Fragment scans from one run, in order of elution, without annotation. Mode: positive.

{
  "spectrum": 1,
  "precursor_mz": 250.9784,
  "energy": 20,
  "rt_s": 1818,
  "ms2": [[223.9768,100],[241.9868,80],[196.9641,50]]
}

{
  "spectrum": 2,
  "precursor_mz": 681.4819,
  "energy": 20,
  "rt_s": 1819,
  "ms2": [[663.4563,100],[664.4589,50],[607.3973,19],[665.4641,12]]
}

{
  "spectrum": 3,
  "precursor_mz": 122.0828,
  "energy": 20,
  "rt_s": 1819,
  "ms2": [[122.0956,100]]
}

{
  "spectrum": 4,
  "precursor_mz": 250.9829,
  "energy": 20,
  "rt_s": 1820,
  "ms2": [[223.9753,100],[241.9872,83],[196.9637,42]]
}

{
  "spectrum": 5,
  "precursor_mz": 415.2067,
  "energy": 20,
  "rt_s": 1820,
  "ms2": [[119.0867,100]]
}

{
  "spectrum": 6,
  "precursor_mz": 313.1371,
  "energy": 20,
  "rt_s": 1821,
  "ms2": [[91.0537,100],[149.0226,31],[311.2030,30]]
}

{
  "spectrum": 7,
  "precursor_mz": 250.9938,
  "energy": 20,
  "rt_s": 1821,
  "ms2": [[241.9867,100],[223.9766,90],[196.9640,65]]
}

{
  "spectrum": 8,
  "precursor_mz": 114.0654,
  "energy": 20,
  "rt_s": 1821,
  "ms2": [[114.0672,100]]
}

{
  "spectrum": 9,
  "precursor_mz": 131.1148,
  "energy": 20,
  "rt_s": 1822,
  "ms2": [[86.0962,100]]
}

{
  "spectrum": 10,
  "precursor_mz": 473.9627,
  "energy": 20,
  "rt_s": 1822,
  "ms2": [[473.9592,100],[464.9584,55]]
}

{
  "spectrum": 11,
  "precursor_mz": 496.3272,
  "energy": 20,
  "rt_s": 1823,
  "ms2": [[184.0717,100],[104.1071,92]]
}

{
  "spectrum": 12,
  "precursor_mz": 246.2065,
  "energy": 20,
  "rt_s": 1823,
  "ms2": [[246.2067,100]]
}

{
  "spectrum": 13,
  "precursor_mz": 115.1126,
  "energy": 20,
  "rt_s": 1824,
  "ms2": [[72.0807,100],[70.0654,81]]
}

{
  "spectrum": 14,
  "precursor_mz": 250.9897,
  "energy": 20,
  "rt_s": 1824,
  "ms2": [[223.9752,100],[241.9855,81],[196.9654,71],[250.9865,64]]
}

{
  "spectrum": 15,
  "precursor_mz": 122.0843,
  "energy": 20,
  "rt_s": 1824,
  "ms2": [[122.0968,100]]
}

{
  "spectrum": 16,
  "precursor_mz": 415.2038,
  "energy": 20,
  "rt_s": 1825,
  "ms2": [[119.0853,100]]
}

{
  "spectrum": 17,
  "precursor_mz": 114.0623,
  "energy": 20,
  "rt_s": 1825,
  "ms2": [[70.0650,100]]
}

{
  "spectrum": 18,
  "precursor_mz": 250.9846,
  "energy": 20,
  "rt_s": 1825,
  "ms2": [[223.9742,100],[241.9865,71],[250.9852,62],[196.9644,40]]
}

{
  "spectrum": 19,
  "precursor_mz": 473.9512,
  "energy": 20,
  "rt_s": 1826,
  "ms2": [[473.9579,100],[464.9593,87]]
}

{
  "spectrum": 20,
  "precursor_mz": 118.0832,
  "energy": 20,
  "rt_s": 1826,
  "ms2": [[72.0804,100]]
}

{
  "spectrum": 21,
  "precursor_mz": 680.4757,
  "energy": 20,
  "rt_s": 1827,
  "ms2": [[663.4537,100],[664.4587,58],[607.3860,20],[665.4628,17]]
}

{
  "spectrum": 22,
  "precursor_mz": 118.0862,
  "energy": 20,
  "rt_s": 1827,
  "ms2": [[72.0800,100]]
}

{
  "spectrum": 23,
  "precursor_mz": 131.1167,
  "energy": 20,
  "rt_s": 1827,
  "ms2": [[86.0962,100]]
}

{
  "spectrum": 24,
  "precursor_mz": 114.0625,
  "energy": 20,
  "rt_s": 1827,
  "ms2": [[114.0659,100],[70.0652,97]]
}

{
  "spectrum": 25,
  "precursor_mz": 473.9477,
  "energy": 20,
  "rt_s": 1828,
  "ms2": [[464.9559,100]]
}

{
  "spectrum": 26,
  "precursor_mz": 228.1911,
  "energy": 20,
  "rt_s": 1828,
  "ms2": [[95.0860,100],[67.0543,79],[97.1010,75],[109.1008,63],[81.0695,58]]
}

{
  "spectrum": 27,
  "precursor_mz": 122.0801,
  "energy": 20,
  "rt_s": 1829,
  "ms2": [[122.0964,100]]
}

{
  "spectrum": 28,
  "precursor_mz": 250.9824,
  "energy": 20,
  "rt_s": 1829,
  "ms2": [[223.9752,100],[241.9874,54],[196.9636,48]]
}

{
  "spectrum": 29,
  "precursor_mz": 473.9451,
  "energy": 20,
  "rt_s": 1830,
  "ms2": [[464.9595,100]]
}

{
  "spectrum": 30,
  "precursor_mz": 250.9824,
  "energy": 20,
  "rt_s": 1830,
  "ms2": [[223.9748,100],[241.9866,96],[196.9655,53]]
}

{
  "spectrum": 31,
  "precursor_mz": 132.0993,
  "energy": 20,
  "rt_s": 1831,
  "ms2": [[86.0957,100]]
}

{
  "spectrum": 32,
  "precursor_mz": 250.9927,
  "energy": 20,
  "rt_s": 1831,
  "ms2": [[223.9759,100],[196.9644,73],[241.9855,70]]
}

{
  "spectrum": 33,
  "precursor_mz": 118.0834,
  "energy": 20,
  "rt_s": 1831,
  "ms2": [[72.0811,100]]
}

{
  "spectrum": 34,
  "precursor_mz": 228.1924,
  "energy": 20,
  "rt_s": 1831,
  "ms2": [[95.0857,100],[109.1005,38],[67.0538,37]]
}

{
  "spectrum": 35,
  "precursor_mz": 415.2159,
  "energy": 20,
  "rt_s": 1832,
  "ms2": [[119.0851,100]]
}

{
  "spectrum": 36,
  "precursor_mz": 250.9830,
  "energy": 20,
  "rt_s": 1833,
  "ms2": [[223.9756,100],[241.9868,73],[196.9644,45]]
}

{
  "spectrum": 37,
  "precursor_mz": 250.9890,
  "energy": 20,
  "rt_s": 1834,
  "ms2": [[223.9756,100],[241.9862,77],[250.9887,56],[196.9639,55]]
}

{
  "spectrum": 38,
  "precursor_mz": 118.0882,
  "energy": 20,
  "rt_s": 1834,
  "ms2": [[72.0809,100]]
}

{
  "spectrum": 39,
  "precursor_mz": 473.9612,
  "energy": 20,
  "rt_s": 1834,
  "ms2": [[464.9534,100],[473.9574,94]]
}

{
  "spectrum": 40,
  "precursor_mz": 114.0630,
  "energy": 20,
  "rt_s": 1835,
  "ms2": [[114.0658,100],[70.0649,45]]
}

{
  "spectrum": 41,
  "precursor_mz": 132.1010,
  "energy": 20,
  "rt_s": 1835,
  "ms2": [[86.0963,100]]
}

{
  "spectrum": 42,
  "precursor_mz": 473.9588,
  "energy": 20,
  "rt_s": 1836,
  "ms2": [[473.9565,100]]
}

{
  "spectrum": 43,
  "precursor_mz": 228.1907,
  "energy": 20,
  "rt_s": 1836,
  "ms2": [[95.0855,100],[83.0855,40],[109.1021,31]]
}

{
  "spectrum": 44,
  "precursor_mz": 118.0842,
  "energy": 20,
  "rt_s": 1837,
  "ms2": [[72.0807,100]]
}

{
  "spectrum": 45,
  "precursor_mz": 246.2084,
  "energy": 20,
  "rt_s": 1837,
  "ms2": [[246.2063,100]]
}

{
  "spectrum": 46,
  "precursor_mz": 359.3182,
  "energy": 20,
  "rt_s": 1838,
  "ms2": [[163.0757,100]]
}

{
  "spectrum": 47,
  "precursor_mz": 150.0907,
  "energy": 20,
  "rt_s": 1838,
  "ms2": [[150.0900,100]]
}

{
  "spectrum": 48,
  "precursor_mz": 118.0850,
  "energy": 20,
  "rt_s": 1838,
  "ms2": [[72.0808,100]]
}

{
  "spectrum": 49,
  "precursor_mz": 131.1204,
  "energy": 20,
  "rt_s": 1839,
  "ms2": [[86.0967,100]]
}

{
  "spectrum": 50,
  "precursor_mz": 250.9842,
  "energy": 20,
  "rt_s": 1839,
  "ms2": [[223.9754,100],[241.9854,84],[196.9650,59],[250.9866,36]]
}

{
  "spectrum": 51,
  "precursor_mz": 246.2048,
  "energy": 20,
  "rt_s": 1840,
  "ms2": [[246.2070,100]]
}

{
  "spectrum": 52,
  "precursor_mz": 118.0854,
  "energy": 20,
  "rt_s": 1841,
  "ms2": [[72.0808,100],[70.0649,26]]
}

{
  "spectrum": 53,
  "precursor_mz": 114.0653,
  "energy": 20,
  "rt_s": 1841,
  "ms2": [[70.0654,100],[114.0651,87]]
}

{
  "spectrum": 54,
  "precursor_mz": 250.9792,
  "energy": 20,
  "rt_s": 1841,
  "ms2": [[223.9758,100],[241.9871,92],[196.9630,62]]
}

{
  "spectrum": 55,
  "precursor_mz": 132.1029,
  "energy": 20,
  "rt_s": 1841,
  "ms2": [[86.0968,100]]
}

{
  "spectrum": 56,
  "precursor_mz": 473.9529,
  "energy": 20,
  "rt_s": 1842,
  "ms2": [[473.9584,100],[464.9582,75]]
}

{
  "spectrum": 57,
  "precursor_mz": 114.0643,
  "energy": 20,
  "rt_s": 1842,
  "ms2": [[114.0658,100],[70.0651,95]]
}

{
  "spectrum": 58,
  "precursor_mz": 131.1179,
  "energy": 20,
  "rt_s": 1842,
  "ms2": [[86.0962,100]]
}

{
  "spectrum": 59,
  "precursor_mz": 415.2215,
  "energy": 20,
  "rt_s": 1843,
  "ms2": [[119.0846,100]]
}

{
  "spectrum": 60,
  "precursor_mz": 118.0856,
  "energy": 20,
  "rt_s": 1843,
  "ms2": [[72.0803,100]]
}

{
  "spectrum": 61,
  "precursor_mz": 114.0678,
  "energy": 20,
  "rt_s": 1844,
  "ms2": [[114.0647,100],[70.0650,98]]
}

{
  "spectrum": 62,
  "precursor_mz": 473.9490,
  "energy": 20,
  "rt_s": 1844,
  "ms2": [[464.9583,100]]
}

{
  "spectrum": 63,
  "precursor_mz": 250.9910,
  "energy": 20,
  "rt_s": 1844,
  "ms2": [[223.9757,100],[241.9877,79],[196.9630,65],[250.9877,42]]
}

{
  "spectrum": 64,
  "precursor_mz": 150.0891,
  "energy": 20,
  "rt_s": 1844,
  "ms2": [[150.0892,100],[108.0793,43]]
}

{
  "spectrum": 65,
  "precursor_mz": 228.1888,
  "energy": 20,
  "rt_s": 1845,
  "ms2": [[95.0851,100],[83.0848,52],[109.1007,46],[67.0540,37]]
}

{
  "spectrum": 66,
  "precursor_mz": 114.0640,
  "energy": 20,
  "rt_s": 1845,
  "ms2": [[114.0653,100],[70.0651,90]]
}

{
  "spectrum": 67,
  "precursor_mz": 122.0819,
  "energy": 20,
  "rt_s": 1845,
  "ms2": [[122.0952,100]]
}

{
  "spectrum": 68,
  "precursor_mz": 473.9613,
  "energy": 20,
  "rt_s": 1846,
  "ms2": [[473.9586,100],[464.9587,96]]
}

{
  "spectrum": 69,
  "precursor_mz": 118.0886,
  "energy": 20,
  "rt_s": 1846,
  "ms2": [[72.0808,100]]
}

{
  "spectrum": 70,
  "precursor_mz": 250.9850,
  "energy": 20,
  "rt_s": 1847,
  "ms2": [[223.9763,100],[241.9865,97],[196.9639,65],[250.9861,49]]
}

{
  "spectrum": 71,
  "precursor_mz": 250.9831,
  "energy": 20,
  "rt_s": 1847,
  "ms2": [[223.9761,100],[241.9860,58],[196.9650,55],[250.9865,42]]
}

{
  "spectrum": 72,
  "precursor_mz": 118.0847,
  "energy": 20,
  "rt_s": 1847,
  "ms2": [[72.0805,100]]
}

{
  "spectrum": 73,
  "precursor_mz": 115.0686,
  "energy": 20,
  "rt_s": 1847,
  "ms2": [[72.0806,100],[70.0654,80]]
}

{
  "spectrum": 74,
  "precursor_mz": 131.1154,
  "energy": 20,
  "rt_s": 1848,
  "ms2": [[86.0967,100],[131.1166,26]]
}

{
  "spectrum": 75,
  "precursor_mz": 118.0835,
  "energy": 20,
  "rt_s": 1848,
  "ms2": [[72.0807,100]]
}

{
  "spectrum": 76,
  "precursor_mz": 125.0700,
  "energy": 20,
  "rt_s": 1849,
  "ms2": [[108.0456,100]]
}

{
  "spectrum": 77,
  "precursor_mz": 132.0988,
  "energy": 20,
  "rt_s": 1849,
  "ms2": [[86.0963,100]]
}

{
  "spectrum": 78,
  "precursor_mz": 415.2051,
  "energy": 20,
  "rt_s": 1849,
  "ms2": [[119.0844,100]]
}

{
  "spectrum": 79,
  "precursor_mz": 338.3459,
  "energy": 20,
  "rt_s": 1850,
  "ms2": [[90.0556,100],[338.3428,90]]
}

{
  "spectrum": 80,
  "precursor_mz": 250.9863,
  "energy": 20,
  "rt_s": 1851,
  "ms2": [[241.9869,100],[223.9756,81],[196.9633,48],[250.9868,38]]
}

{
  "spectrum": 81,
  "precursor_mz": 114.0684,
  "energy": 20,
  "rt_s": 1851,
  "ms2": [[70.0642,100],[114.0659,81]]
}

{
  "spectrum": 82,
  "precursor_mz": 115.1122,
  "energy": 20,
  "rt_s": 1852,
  "ms2": [[72.0805,100],[70.0652,61]]
}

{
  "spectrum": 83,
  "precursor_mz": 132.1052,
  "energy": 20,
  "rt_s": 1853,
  "ms2": [[86.0963,100]]
}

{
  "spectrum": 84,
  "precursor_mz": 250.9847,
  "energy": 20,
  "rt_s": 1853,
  "ms2": [[241.9865,100],[223.9749,76],[250.9865,62],[196.9630,57]]
}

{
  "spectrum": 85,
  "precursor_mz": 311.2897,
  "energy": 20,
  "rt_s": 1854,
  "ms2": [[91.0546,100],[149.0215,34]]
}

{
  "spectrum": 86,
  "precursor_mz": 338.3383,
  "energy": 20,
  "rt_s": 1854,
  "ms2": [[90.0556,100],[338.3414,56]]
}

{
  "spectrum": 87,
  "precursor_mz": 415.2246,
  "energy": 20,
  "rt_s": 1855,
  "ms2": [[119.0848,100]]
}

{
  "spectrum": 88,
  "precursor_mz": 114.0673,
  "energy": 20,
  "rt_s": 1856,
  "ms2": [[70.0648,100],[114.0671,70]]
}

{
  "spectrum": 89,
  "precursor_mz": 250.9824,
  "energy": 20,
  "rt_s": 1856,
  "ms2": [[223.9753,100],[241.9875,79],[196.9633,73]]
}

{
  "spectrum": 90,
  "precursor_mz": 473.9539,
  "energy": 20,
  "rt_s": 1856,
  "ms2": [[473.9558,100]]
}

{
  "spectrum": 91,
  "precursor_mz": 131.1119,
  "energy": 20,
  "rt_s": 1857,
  "ms2": [[86.0964,100]]
}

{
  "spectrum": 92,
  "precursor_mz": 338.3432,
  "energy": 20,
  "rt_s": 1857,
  "ms2": [[90.0554,100],[338.3413,84]]
}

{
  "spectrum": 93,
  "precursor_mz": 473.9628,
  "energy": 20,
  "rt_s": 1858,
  "ms2": [[473.9572,100],[464.9507,86]]
}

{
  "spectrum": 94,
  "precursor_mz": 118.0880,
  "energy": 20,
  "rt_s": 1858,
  "ms2": [[72.0803,100],[70.0652,14]]
}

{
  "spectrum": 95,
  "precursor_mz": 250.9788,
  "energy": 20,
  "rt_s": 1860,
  "ms2": [[223.9756,100],[241.9865,68],[196.9646,54]]
}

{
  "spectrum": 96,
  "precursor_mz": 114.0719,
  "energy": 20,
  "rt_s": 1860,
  "ms2": [[70.0652,100]]
}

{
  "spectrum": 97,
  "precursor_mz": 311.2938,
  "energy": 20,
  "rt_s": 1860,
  "ms2": [[91.0550,100]]
}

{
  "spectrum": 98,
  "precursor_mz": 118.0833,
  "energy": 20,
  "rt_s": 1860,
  "ms2": [[72.0804,100]]
}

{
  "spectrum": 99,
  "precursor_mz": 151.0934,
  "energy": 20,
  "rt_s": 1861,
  "ms2": [[150.0905,100]]
}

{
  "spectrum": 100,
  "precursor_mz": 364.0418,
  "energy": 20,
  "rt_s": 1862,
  "ms2": [[114.0663,100]]
}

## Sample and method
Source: Homo sapiens
Mass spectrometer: Bruker Impact II QqTOF
Method: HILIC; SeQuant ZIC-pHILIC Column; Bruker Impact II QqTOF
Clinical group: compensated NAFLD-related cirrhosis
Material: serum
Sample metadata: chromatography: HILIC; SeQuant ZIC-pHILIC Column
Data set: Cirrhosis-related metabolomics study
